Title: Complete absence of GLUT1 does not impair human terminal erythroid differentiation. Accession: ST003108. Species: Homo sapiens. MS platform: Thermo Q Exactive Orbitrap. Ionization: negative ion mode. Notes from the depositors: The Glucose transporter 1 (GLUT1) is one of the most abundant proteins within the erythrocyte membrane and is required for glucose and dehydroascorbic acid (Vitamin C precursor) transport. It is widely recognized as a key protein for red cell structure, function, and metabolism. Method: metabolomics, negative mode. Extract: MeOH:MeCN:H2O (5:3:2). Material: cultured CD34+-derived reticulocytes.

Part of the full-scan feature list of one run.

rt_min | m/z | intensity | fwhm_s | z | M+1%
3.06 | 417.2050 | 1.4e5 | 2 | 1 | 27
3.06 | 441.2493 | 7.5e4 | 2 | 1 | 27
3.08 | 91.0204 | 6.7e4 | 4 | - | -
3.11 | 269.2483 | 3.9e5 | 3 | 1 | 20
3.11 | 118.9312 | 6.5e4 | 34 | - | -
3.13 | 389.3089 | 2.7e6 | 76 | 1 | 24
3.13 | 568.3614 | 9.9e4 | 21 | 1 | 33
3.13 | 763.5108 | 9.3e4 | 25 | - | -
3.13 | 339.1996 | 6.7e4 | 43 | - | -
3.14 | 166.9925 | 6.6e4 | 53 | - | -
3.18 | 333.2797 | 8.9e4 | 2 | 1 | 28
3.19 | 269.2483 | 3.9e5 | 2 | 1 | 17
3.23 | 99.9241 | 1.4e5 | 20 | - | -
3.23 | 161.9123 | 1.2e5 | 46 | - | -
3.23 | 325.1839 | 1.3e5 | 49 | 1 | 20
3.24 | 365.2643 | 6.2e5 | 43 | - | -
3.24 | 265.1476 | 1.6e5 | 41 | 1 | 16
3.24 | 311.1684 | 1.4e5 | 43 | 1 | 18
3.42 | 99.9240 | 1.2e5 | 2 | - | -
3.43 | 704.5682 | 9.5e4 | 30 | - | -
3.48 | 613.5589 | 1.7e5 | 4 | 1 | 51
3.49 | 283.2637 | 9.0e6 | 3 | 1 | 19
3.50 | 132.8664 | 7.9e4 | 40 | - | -
3.62 | 158.9378 | 1.1e6 | 48 | 1 | 2
3.62 | 341.1736 | 1.8e5 | 19 | 1 | 20
3.63 | 509.3610 | 1.1e6 | 22 | - | -
3.63 | 677.5491 | 8.8e5 | 12 | 1 | 48
3.63 | 511.3575 | 4.3e5 | 14 | 1 | 37
3.63 | 118.9253 | 3.0e5 | 41 | 1 | 4
3.63 | 367.2612 | 2.5e5 | 43 | - | -
3.63 | 680.5491 | 1.6e5 | 13 | 1 | 29
3.63 | 366.2677 | 1.4e5 | 45 | - | -
3.63 | 445.2382 | 7.2e4 | 9 | - | -
3.65 | 951.5750 | 6.3e5 | 3 | 1 | 58
3.65 | 915.5983 | 5.2e5 | 3 | 1 | 61
3.65 | 391.3163 | 6.8e4 | 9 | - | -
3.65 | 587.3386 | 1.4e5 | 7 | - | -
3.66 | 365.2181 | 1.2e5 | 8 | 1 | 24
3.66 | 684.9564 | 7.7e4 | 8 | - | -
3.67 | 116.9269 | 1.7e7 | 40 | - | -
3.67 | 117.9271 | 1.7e6 | 43 | 1 | 5
3.67 | 114.9325 | 9.0e5 | 39 | - | -
3.67 | 305.1970 | 4.4e5 | 7 | 1 | 13
3.67 | 520.3926 | 3.8e5 | 9 | 1 | 19
3.67 | 510.3637 | 3.7e5 | 22 | - | -
3.67 | 679.5467 | 3.5e5 | 12 | - | -
3.67 | 83.0234 | 3.2e5 | 21 | - | -
3.67 | 473.3844 | 2.9e5 | 7 | 1 | 33
3.67 | 239.0771 | 2.7e5 | 20 | - | -
3.67 | 351.2025 | 2.6e5 | 9 | 1 | 21
3.67 | 99.9241 | 1.9e5 | 17 | - | -
3.67 | 534.4083 | 1.9e5 | 8 | 1 | 21
3.67 | 275.0541 | 1.5e5 | 10 | - | -
3.67 | 128.0086 | 1.0e5 | 8 | - | -
3.67 | 87.0071 | 1.0e5 | 12 | - | -
3.67 | 256.2359 | 7.9e4 | 14 | - | -
3.67 | 365.1637 | 7.2e4 | 7 | - | -
3.67 | 593.3720 | 6.8e4 | 6 | - | -
3.68 | 533.3513 | 1.0e5 | 7 | 1 | 41
3.69 | 453.2705 | 8.8e4 | 8 | - | -
3.70 | 519.3899 | 1.0e6 | 8 | - | -
3.70 | 533.4056 | 4.9e5 | 7 | - | -
3.70 | 701.5936 | 3.5e5 | 7 | 1 | 53
3.70 | 443.2417 | 1.6e5 | 9 | - | -
3.70 | 579.3568 | 1.1e5 | 7 | - | -
3.70 | 641.5721 | 1.1e5 | 7 | 1 | 54
3.71 | 687.5780 | 8.2e5 | 7 | 1 | 55
3.71 | 698.4699 | 3.6e5 | 7 | 2 | 86
3.71 | 711.4775 | 3.5e5 | 7 | 2 | 78
3.71 | 744.5546 | 2.9e5 | 3 | 1 | 46
3.71 | 685.4623 | 2.8e5 | 7 | 2 | 73
3.71 | 764.5228 | 2.4e5 | 8 | 1 | 41
3.71 | 724.4850 | 2.2e5 | 7 | 2 | 80
3.71 | 710.4703 | 2.0e5 | 7 | 2 | 79
3.71 | 738.5075 | 1.8e5 | 8 | 1 | 44
3.71 | 697.4625 | 1.8e5 | 7 | 2 | 91
3.71 | 723.4775 | 1.6e5 | 7 | 2 | 86
3.71 | 762.5073 | 1.5e5 | 8 | 1 | 43
3.71 | 746.5128 | 1.2e5 | 8 | 1 | 44
3.71 | 558.3325 | 1.1e5 | 9 | 1 | 29
3.71 | 736.4921 | 1.0e5 | 7 | 1 | 53
3.71 | 684.4547 | 1.0e5 | 7 | - | -
3.71 | 118.9312 | 7.8e4 | 3 | - | -
3.71 | 277.0508 | 7.0e4 | 10 | - | -
3.71 | 772.5281 | 6.9e4 | 7 | 1 | 48
3.71 | 617.4815 | 6.6e4 | 7 | 1 | 47
3.71 | 159.9380 | 1.5e5 | 48 | - | -
3.71 | 700.5282 | 7.4e4 | 6 | 1 | 51
3.71 | 728.5595 | 7.1e4 | 7 | 1 | 51
3.71 | 752.5604 | 6.6e4 | 7 | 1 | 58
3.72 | 216.8530 | 3.6e5 | 5 | - | -
3.72 | 160.9342 | 3.4e5 | 3 | - | -
3.72 | 161.9124 | 1.6e5 | 5 | - | -
3.72 | 237.0909 | 9.3e4 | 3 | - | -
3.72 | 217.8532 | 9.2e4 | 4 | - | -
3.72 | 88.0024 | 7.9e4 | 5 | - | -
3.72 | 134.8932 | 6.7e6 | 5 | - | -
3.72 | 136.8902 | 2.1e6 | 5 | - | -
3.72 | 810.5286 | 1.8e6 | 3 | 1 | 49
3.72 | 135.8933 | 7.5e5 | 5 | - | -
3.72 | 132.8987 | 3.5e5 | 5 | - | -
3.72 | 788.5464 | 3.3e5 | 3 | 1 | 46
3.72 | 128.0338 | 2.5e5 | 3 | - | -
3.72 | 137.8904 | 2.4e5 | 5 | 1 | 5
3.72 | 480.3091 | 2.1e5 | 4 | - | -
3.72 | 808.5133 | 1.7e5 | 3 | 1 | 49
3.72 | 836.5441 | 1.6e5 | 3 | 1 | 50
3.72 | 804.5758 | 1.1e5 | 3 | 1 | 46
3.72 | 838.5597 | 1.1e5 | 3 | 1 | 56
3.72 | 145.0313 | 9.9e4 | 8 | - | -
3.72 | 832.6072 | 6.7e4 | 3 | 1 | 50
3.72 | 910.4542 | 6.5e4 | 3 | 1 | 62
3.73 | 568.3616 | 2.3e5 | 4 | 1 | 33
3.73 | 786.5311 | 1.3e5 | 3 | 1 | 47
3.73 | 834.5284 | 1.2e5 | 3 | 1 | 52
3.73 | 154.9643 | 1.0e5 | 2 | - | -
3.74 | 582.3775 | 1.1e5 | 4 | 1 | 33
3.74 | 377.0853 | 9.1e4 | 2 | - | -
3.74 | 159.0650 | 6.7e4 | 4 | - | -
3.74 | 134.0458 | 2.0e5 | 9 | 1 | 6
3.74 | 316.8896 | 1.5e5 | 5 | - | -
3.74 | 187.0965 | 1.0e5 | 3 | - | -
3.74 | 145.0493 | 9.5e4 | 2 | - | -
3.74 | 173.0808 | 8.5e4 | 2 | - | -
3.74 | 138.9693 | 7.5e4 | 3 | - | -
3.74 | 227.2010 | 7.4e4 | 12 | - | -
3.75 | 215.0091 | 4.4e5 | 6 | 1 | 11
3.75 | 165.0396 | 3.6e5 | 13 | 1 | 4
3.75 | 239.0591 | 3.1e5 | 13 | - | -
3.75 | 157.1221 | 2.8e5 | 7 | - | -
3.75 | 223.0276 | 2.6e5 | 13 | - | -
3.75 | 115.9192 | 2.6e5 | 4 | - | -
3.75 | 112.9841 | 2.5e5 | 2 | - | -
3.75 | 126.9998 | 2.3e5 | 2 | - | -
3.75 | 141.0155 | 2.2e5 | 3 | - | -
3.75 | 277.1805 | 1.6e5 | 12 | 1 | 23
3.75 | 208.9338 | 1.6e5 | 2 | - | -
3.75 | 146.0234 | 1.5e5 | 6 | 1 | 8
3.75 | 117.0178 | 1.4e5 | 3 | - | -
3.75 | 146.9646 | 1.4e5 | 2 | - | -
3.75 | 201.0246 | 1.4e5 | 2 | - | -
3.75 | 187.0088 | 1.3e5 | 2 | - | -
3.75 | 197.0598 | 1.3e5 | 10 | 1 | 13
3.75 | 92.9264 | 1.3e5 | 3 | - | -
3.75 | 100.9320 | 1.2e5 | 4 | - | -
3.75 | 313.0783 | 1.2e5 | 12 | - | -
3.75 | 593.1219 | 1.2e5 | 6 | 1 | 59
3.75 | 162.0184 | 1.2e5 | 6 | - | -
3.75 | 129.0906 | 1.2e5 | 7 | - | -
3.75 | 232.9241 | 1.1e5 | 2 | - | -
3.75 | 121.0280 | 1.1e5 | 15 | - | -
3.75 | 272.8830 | 1.0e5 | 1 | - | -
3.75 | 119.9455 | 1.0e5 | 2 | - | -
3.75 | 94.9235 | 9.5e4 | 3 | - | -
3.75 | 202.9865 | 9.3e4 | 2 | - | -
3.75 | 210.9304 | 9.1e4 | 2 | - | -
3.75 | 102.9552 | 9.0e4 | 2 | - | -
3.75 | 172.9931 | 7.6e4 | 2 | - | -
3.75 | 188.9707 | 7.1e4 | 2 | - | -
3.75 | 149.0082 | 6.6e4 | 13 | - | -
3.75 | 217.0023 | 6.4e4 | 2 | - | -
3.76 | 196.9005 | 4.6e5 | 5 | - | -
3.76 | 171.0188 | 2.1e5 | 6 | 1 | 9
3.76 | 237.9152 | 1.1e5 | 4 | - | -
3.76 | 171.1015 | 9.0e4 | 7 | - | -
3.76 | 276.8742 | 1.1e6 | 2 | - | -
3.76 | 200.8919 | 6.1e5 | 2 | - | -
3.76 | 89.0228 | 5.7e5 | 6 | 1 | 4
3.76 | 277.8740 | 2.1e5 | 2 | - | -
3.76 | 174.9525 | 1.1e5 | 2 | - | -
3.76 | 75.0071 | 9.6e4 | 5 | - | -
3.76 | 290.9031 | 8.9e4 | 3 | - | -
3.77 | 122.9680 | 2.9e6 | 2 | - | -
3.77 | 96.9585 | 1.1e6 | 3 | - | -
3.77 | 238.9113 | 4.8e5 | 3 | - | -
3.77 | 198.8962 | 4.1e5 | 4 | - | -
3.77 | 278.8701 | 4.0e5 | 2 | - | -
3.77 | 376.2255 | 3.9e5 | 5 | 1 | 23
3.77 | 178.9438 | 3.3e5 | 4 | - | -
3.77 | 240.9075 | 2.2e5 | 2 | - | -
3.77 | 180.9395 | 2.1e5 | 2 | - | -
3.77 | 318.8845 | 1.8e5 | 2 | - | -
3.77 | 354.8517 | 1.5e5 | 3 | 1 | 26
3.77 | 202.9447 | 1.4e5 | 4 | - | -
3.77 | 320.8802 | 1.4e5 | 2 | - | -
3.77 | 123.9676 | 1.4e5 | 2 | - | -
3.77 | 154.9461 | 1.2e5 | 8 | - | -
3.77 | 123.9006 | 1.0e5 | 5 | - | -
3.77 | 124.9648 | 9.1e4 | 2 | - | -
3.77 | 239.9110 | 8.3e4 | 3 | - | -
3.77 | 416.8141 | 8.3e4 | 2 | 1 | 29
3.77 | 284.9140 | 8.1e4 | 2 | - | -
3.77 | 279.8700 | 8.1e4 | 2 | - | -
3.77 | 142.9775 | 8.0e4 | 5 | - | -
3.77 | 298.8782 | 7.7e4 | 2 | - | -
3.77 | 143.1064 | 7.7e4 | 8 | - | -
3.77 | 280.8661 | 7.6e4 | 2 | - | -
3.77 | 274.8792 | 7.1e4 | 6 | - | -
3.77 | 300.8739 | 6.8e4 | 2 | - | -
3.77 | 199.8962 | 6.6e4 | 4 | - | -
3.78 | 236.9155 | 5.7e5 | 4 | - | -
3.78 | 176.9481 | 2.1e5 | 4 | - | -
3.78 | 172.9568 | 1.9e5 | 11 | - | -
3.78 | 96.9746 | 1.6e5 | 3 | - | -
3.78 | 196.8845 | 8.3e4 | 3 | - | -
3.78 | 378.2412 | 1.6e6 | 4 | 1 | 20
3.79 | 98.9703 | 3.0e5 | 4 | - | -
3.79 | 237.8707 | 1.4e5 | 7 | - | -
3.79 | 160.8915 | 1.1e5 | 6 | - | -
3.79 | 156.8936 | 9.5e4 | 6 | - | -
3.79 | 478.1664 | 7.0e4 | 4 | 1 | 31
3.80 | 94.9790 | 3.4e5 | 7 | - | -
3.80 | 240.8703 | 2.1e5 | 6 | - | -
3.80 | 238.8696 | 1.5e5 | 7 | - | -
3.80 | 162.8922 | 1.5e5 | 6 | - | -
3.80 | 159.8926 | 9.5e4 | 6 | - | -
3.80 | 236.8699 | 9.0e4 | 6 | - | -
3.80 | 76.9684 | 8.7e4 | 6 | - | -
3.80 | 239.8710 | 8.6e4 | 6 | - | -
3.80 | 242.8723 | 8.4e4 | 7 | - | -
3.81 | 234.8716 | 1.3e5 | 7 | - | -
3.81 | 88.9864 | 9.6e4 | 6 | - | -
3.81 | 194.9049 | 1.7e6 | 11 | - | -
3.81 | 380.2570 | 3.8e5 | 3 | 1 | 20
3.81 | 216.8531 | 2.6e5 | 12 | - | -
3.81 | 195.9049 | 2.5e5 | 11 | - | -
3.81 | 114.9347 | 1.5e5 | 7 | - | -
3.81 | 354.3188 | 9.6e4 | 7 | - | -
3.81 | 192.9104 | 8.2e4 | 11 | - | -
3.81 | 191.0187 | 7.5e4 | 9 | - | -
3.82 | 264.9517 | 1.9e5 | 7 | 1 | 4
3.85 | 272.8830 | 8.2e4 | 9 | - | -
3.86 | 96.9680 | 2.4e5 | 10 | - | -
3.86 | 78.9574 | 1.0e5 | 10 | - | -
3.87 | 176.9348 | 7.9e4 | 11 | - | -
3.87 | 196.8939 | 6.6e4 | 9 | - | -
3.87 | 174.9458 | 6.3e4 | 9 | - | -
4.03 | 204.9698 | 7.0e4 | 8 | 1 | 4
4.03 | 162.9589 | 7.3e4 | 9 | - | -
4.04 | 112.9841 | 1.6e5 | 17 | - | -
4.04 | 126.9998 | 1.6e5 | 11 | 1 | 4
4.04 | 141.0155 | 1.0e5 | 8 | - | -
4.04 | 84.9891 | 6.4e4 | 13 | - | -
